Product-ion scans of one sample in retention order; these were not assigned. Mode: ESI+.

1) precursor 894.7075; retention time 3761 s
74.096 (1)
611.465 (1)
637.245 (2)
774.850 (1)
809.087 (1)
862.927 (1)
894.702 (100)

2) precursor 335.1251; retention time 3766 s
143.832 (8)
219.064 (9)
228.903 (3)
277.137 (17)
335.125 (100)

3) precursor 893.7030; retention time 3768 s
100.110 (1)
226.947 (1)
595.489 (1)
758.119 (1)
838.231 (1)
850.405 (1)
875.784 (1)
880.775 (1)
893.699 (100)

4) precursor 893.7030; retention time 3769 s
564.867 (1)
648.331 (1)
893.701 (100)

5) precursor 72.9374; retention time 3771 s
41.038 (13)
43.000 (13)
43.019 (9)
44.012 (3)
44.049 (4)
44.396 (3)
45.016 (10)
45.034 (4)
45.051 (6)
46.064 (6)
55.935 (100)
72.937 (83)

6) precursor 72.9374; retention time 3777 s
41.039 (49)
41.060 (2)
42.033 (6)
43.019 (74)
44.013 (38)
44.050 (29)
45.034 (44)
55.055 (40)
55.934 (43)
56.290 (4)
58.066 (28)
72.937 (100)

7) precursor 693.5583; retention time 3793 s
64.976 (3)
74.095 (6)
161.127 (2)
269.225 (1)
306.880 (1)
325.215 (16)
369.344 (1)
421.818 (2)
430.290 (2)
457.886 (2)
490.846 (2)
566.571 (1)
615.633 (1)
625.722 (1)
650.711 (1)
677.081 (2)
691.655 (1)
693.557 (100)

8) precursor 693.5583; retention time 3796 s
159.118 (2)
325.212 (12)
325.356 (1)
326.211 (3)
327.231 (1)
404.885 (1)
421.900 (2)
440.227 (1)
537.181 (2)
693.555 (100)

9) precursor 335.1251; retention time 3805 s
101.060 (14)
101.105 (1)
131.045 (8)
157.077 (4)
164.872 (4)
171.115 (9)
232.015 (5)
237.093 (11)
247.161 (2)
255.094 (4)
261.090 (6)
305.330 (3)
317.192 (7)
335.128 (100)

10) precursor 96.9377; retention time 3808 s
41.039 (100)
53.037 (51)
81.033 (64)

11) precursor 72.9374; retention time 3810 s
41.033 (8)
42.033 (10)
43.019 (17)
44.048 (3)
45.016 (16)
45.034 (25)
45.053 (24)
55.935 (100)
55.963 (2)
72.938 (27)

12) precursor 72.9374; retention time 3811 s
42.034 (17)
44.049 (16)
44.133 (4)
45.034 (74)
55.934 (24)
72.937 (100)

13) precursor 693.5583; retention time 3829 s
60.054 (5)
95.085 (2)
149.133 (2)
321.051 (2)
325.210 (23)
341.318 (4)
363.935 (1)
368.974 (1)
379.394 (1)
404.912 (1)
423.039 (4)
455.139 (1)
480.835 (3)
577.317 (1)
582.857 (4)
647.052 (1)
669.041 (1)
689.479 (1)
693.557 (100)

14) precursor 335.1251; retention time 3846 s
117.987 (22)
118.026 (2)
133.079 (5)
184.887 (4)
224.142 (8)
226.888 (6)
252.071 (12)
259.002 (12)
261.222 (4)
265.026 (18)
335.125 (100)

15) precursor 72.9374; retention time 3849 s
42.033 (10)
43.018 (10)
43.034 (16)
44.050 (44)
45.015 (6)
45.034 (26)
45.045 (13)
45.052 (12)
55.935 (31)
72.937 (100)

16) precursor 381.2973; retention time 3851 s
90.976 (30)
99.987 (18)
100.112 (28)
129.074 (4)
146.912 (31)
146.957 (1)
168.006 (15)
174.937 (5)
176.917 (15)
177.023 (6)
245.802 (12)
266.163 (7)
331.222 (8)
337.071 (5)
338.247 (15)
338.374 (15)
375.172 (3)
381.298 (100)

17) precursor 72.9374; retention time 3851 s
43.017 (15)
43.053 (7)
44.013 (10)
44.050 (47)
45.034 (23)
55.934 (75)
58.026 (2)
72.936 (100)

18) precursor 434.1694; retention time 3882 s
57.071 (4)
73.047 (3)
150.023 (3)
163.062 (29)
208.065 (5)
237.079 (100)
238.079 (17)
281.044 (8)
305.137 (5)
312.101 (2)
325.868 (5)
351.816 (3)
375.113 (3)
385.110 (6)

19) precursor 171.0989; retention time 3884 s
57.044 (100)
57.086 (5)
78.951 (8)
79.951 (51)
93.959 (13)
93.975 (68)
94.974 (96)
97.937 (91)
141.120 (10)

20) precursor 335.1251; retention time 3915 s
64.976 (13)
88.978 (20)
90.976 (11)
93.031 (9)
101.056 (8)
109.105 (6)
115.072 (13)
115.101 (1)
141.912 (14)
166.054 (7)
214.907 (5)
221.054 (3)
223.912 (5)
225.893 (4)
228.907 (19)
256.860 (6)
278.117 (15)
278.188 (1)
279.052 (1)
291.190 (5)
303.135 (10)
303.183 (2)
305.034 (3)
317.892 (7)
317.927 (1)
318.096 (6)
335.125 (100)

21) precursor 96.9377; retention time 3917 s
41.037 (45)
53.038 (81)
55.946 (100)
68.981 (73)
69.010 (4)

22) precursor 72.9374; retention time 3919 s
42.033 (5)
43.019 (14)
44.050 (31)
45.034 (28)
45.053 (18)
46.067 (8)
55.935 (100)
56.965 (5)
58.066 (4)
72.937 (85)

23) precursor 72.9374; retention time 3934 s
41.038 (19)
42.033 (11)
44.050 (37)
45.034 (22)
45.054 (30)
55.935 (59)
55.962 (1)
72.937 (100)

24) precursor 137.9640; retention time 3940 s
77.039 (37)
81.935 (31)
82.039 (80)
82.068 (8)
123.066 (100)

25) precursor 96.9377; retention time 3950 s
41.040 (78)
55.945 (100)
55.970 (3)
55.997 (12)
68.981 (19)
82.063 (29)

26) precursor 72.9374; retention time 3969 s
41.040 (31)
43.018 (10)
44.013 (8)
44.050 (21)
45.034 (76)
45.060 (2)
55.935 (49)
56.140 (2)
72.937 (100)

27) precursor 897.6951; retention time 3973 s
69.068 (2)
71.086 (2)
261.110 (1)
314.082 (1)
339.284 (2)
482.979 (2)
490.730 (1)
599.499 (4)
601.517 (18)
619.470 (1)
684.397 (2)
761.829 (1)
848.469 (1)
863.739 (2)
880.749 (1)
881.420 (1)
881.750 (5)
897.693 (100)

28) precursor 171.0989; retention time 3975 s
51.941 (100)
93.939 (19)
93.972 (18)
96.937 (63)
96.966 (4)
97.941 (14)
98.961 (51)
141.066 (20)

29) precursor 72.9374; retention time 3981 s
41.040 (22)
42.033 (5)
43.017 (31)
44.051 (100)
44.154 (3)
44.577 (6)
45.034 (56)
55.053 (9)
55.935 (62)
58.054 (9)
72.937 (60)

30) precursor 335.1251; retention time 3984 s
71.033 (1)
85.099 (14)
110.014 (5)
171.001 (7)
181.115 (14)
181.175 (1)
198.973 (11)
200.998 (12)
228.990 (21)
259.202 (6)
266.942 (4)
290.247 (10)
303.228 (17)
305.026 (14)
318.093 (16)
335.123 (100)

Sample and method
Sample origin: Homo sapiens
MS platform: 6545 Q-TOF LC/MS
Project: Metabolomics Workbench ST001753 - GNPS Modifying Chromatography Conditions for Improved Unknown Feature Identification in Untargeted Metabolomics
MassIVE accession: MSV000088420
